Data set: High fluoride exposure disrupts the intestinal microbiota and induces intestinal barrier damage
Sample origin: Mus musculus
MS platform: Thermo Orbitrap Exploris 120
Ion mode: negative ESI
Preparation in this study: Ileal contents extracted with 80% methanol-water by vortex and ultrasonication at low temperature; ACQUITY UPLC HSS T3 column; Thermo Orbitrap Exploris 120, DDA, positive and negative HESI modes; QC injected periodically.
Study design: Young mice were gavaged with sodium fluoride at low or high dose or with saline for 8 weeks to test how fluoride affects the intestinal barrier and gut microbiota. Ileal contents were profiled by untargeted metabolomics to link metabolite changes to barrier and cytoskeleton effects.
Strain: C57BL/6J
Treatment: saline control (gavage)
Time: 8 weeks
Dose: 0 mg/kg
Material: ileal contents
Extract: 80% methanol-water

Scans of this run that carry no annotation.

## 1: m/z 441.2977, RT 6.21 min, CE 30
116.929(100)
100.934(76)
228.867(72)
84.938(66)
232.183(56)
87.039(50)

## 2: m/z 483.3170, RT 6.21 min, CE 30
284.267(100)
285.270(77)
286.273(72)
283.263(36)
483.320(29)
255.232(26)
100.933(17)
198.042(10)
196.038(8)
197.043(6)
152.996(5)
284.226(4)
132.847(3)
125.831(3)

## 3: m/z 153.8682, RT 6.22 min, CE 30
153.868(100)
153.901(1)
153.894(1)
153.835(1)

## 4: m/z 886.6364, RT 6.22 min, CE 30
283.264(100)
480.308(68)
196.038(9)
284.269(7)
116.929(6)
241.012(4)
283.304(3)

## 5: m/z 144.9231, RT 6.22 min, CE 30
100.933(100)

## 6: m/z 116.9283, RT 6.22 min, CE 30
116.928(100)
99.926(1)

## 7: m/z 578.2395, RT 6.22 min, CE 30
152.996(100)
283.264(53)
139.965(40)
542.223(38)
518.190(33)
501.189(32)
578.232(31)
78.959(25)
437.266(22)
203.936(22)
176.890(21)
560.227(16)
275.958(16)
485.195(15)
194.900(14)
220.940(12)
162.912(12)
161.903(12)
429.171(11)
218.936(11)
116.929(11)
98.939(10)
234.932(10)
233.923(10)
96.960(10)
478.289(9)
166.125(8)
150.980(8)

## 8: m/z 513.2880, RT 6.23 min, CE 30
513.287(100)
57.033(4)
116.928(2)
100.933(2)

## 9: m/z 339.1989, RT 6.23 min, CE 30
339.198(100)
271.227(2)
59.014(1)
146.938(1)

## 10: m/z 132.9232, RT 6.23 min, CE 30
115.921(100)
132.923(38)
100.933(23)
116.920(3)

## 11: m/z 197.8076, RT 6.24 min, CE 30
197.808(100)
162.839(68)
160.842(23)

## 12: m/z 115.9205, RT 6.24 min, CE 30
115.920(100)
99.926(4)
